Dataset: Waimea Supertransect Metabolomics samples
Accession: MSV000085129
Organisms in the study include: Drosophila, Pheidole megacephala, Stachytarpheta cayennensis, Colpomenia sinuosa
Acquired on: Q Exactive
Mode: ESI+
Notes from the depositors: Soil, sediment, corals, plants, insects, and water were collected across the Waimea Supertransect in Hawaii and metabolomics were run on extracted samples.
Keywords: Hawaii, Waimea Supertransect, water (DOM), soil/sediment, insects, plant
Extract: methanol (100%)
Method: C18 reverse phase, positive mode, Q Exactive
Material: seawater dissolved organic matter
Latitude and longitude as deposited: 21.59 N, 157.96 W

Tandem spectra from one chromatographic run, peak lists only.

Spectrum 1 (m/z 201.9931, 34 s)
78.9977[27.4]
97.0082[68.3]
102.0134[6.1]
120.0239[31.9]
128.9512[4.8]
130.0082[100.0]
148.0187[62.5]

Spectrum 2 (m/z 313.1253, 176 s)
103.0396[24.4]
133.0860[31.0]
147.0806[28.3]
175.0759[28.6]
175.1127[26.3]
185.0962[28.1]
189.0912[39.9]
193.0866[24.6]
203.1070[35.9]
231.1023[35.6]
235.0956[28.5]
249.0761[26.3]
249.1136[34.5]
259.0974[24.7]
268.1833[55.5]
277.1077[46.7]
295.1183[56.7]
313.1216[100.0]

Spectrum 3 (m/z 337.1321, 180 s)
159.0811[15.6]
175.0764[17.5]
199.1124[18.0]
203.0711[16.2]
213.0922[18.8]
217.0866[16.4]
227.1075[16.8]
231.0656[24.0]
231.1033[21.7]
245.0816[16.7]
259.0620[16.2]
273.1110[27.2]
291.1215[17.6]
301.0723[15.6]
301.1101[24.4]
319.0833[32.3]
319.1203[32.9]
337.1293[100.0]

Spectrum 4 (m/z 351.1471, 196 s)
103.0396[37.1]
109.0654[22.6]
127.0757[24.3]
173.0968[23.7]
185.0967[21.9]
199.1125[23.5]
227.1068[24.4]
245.0820[22.2]
245.1164[25.2]
269.1181[21.7]
273.1133[31.2]
287.0927[20.7]
287.1292[30.9]
305.1402[23.7]
315.1235[30.2]
333.0981[31.0]
333.1353[47.7]
351.1443[100.0]

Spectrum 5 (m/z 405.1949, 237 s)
109.0653[14.5]
123.0810[12.8]
135.0807[10.1]
161.0967[11.1]
173.0966[11.3]
189.0916[12.3]
253.1228[10.1]
281.1537[10.6]
299.1292[14.0]
323.1646[10.7]
327.1593[10.0]
341.1383[10.8]
341.1765[16.9]
359.1494[10.7]
369.1709[12.5]
387.1367[15.0]
387.1842[24.3]
405.1945[100.0]

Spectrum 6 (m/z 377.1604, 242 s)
109.0655[17.4]
135.0807[21.0]
161.0966[15.7]
173.0963[21.8]
271.1337[19.5]
278.1755[25.5]
285.1496[17.0]
299.1283[18.7]
299.1646[15.8]
313.1444[30.0]
313.1812[16.6]
317.1393[18.6]
331.1548[27.1]
341.1387[17.7]
341.1732[18.2]
359.1493[40.6]
359.1837[28.7]
377.1585[100.0]

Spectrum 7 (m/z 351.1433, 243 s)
173.0964[30.4]
189.0918[32.0]
199.1122[30.4]
213.1285[29.0]
217.1223[28.2]
227.1077[33.7]
231.1384[31.5]
245.1176[39.3]
259.1336[29.1]
269.1540[28.9]
273.1135[38.7]
273.1471[32.6]
287.1648[45.0]
305.1722[27.2]
315.1598[38.8]
333.1339[46.9]
333.1705[70.8]
351.1429[100.0]

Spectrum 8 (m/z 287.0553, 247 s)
119.0862[2.2]
157.1017[2.3]
171.1172[1.9]
199.1120[2.5]
206.1257[2.4]
213.1277[2.5]
224.1369[2.4]
227.0714[2.6]
227.1077[3.3]
227.1433[1.9]
241.0874[3.3]
241.1225[3.4]
259.1330[1.9]
269.0826[4.7]
269.1175[3.4]
269.1554[2.4]
270.1419[2.7]
287.0557[100.0]

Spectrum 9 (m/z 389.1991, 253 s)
99.0446[17.6]
119.0860[18.3]
135.0807[20.5]
159.1175[18.7]
161.0965[21.2]
173.0962[20.1]
191.1073[18.4]
283.1331[19.5]
283.1688[20.7]
311.1648[24.6]
325.1804[22.4]
329.1387[18.9]
329.1758[17.9]
343.1917[31.6]
353.1757[29.2]
371.1507[39.9]
371.1862[49.8]
389.1964[100.0]

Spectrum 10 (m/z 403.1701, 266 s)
105.0703[15.6]
107.0860[18.7]
109.1018[14.9]
119.0861[16.2]
133.1015[16.3]
145.1015[18.2]
153.0553[15.1]
161.0965[20.9]
173.0963[19.6]
187.1123[18.2]
199.1116[17.1]
283.1704[16.0]
325.1450[18.6]
339.1957[20.5]
367.1918[16.5]
385.1637[21.6]
385.2039[28.2]
403.1716[100.0]

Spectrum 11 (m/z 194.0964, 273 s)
107.0495[2.6]
135.0443[30.0]
194.0970[100.0]

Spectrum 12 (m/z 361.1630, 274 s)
119.0858[14.2]
189.0914[14.4]
213.1282[15.7]
227.1080[14.4]
241.1224[14.8]
255.1384[14.0]
269.1253[16.6]
287.1282[13.8]
297.1499[14.5]
297.1860[16.9]
301.1440[18.0]
315.1602[14.7]
315.1965[17.9]
325.1807[17.4]
329.1759[13.6]
343.1540[29.9]
343.1914[37.1]
361.1633[100.0]
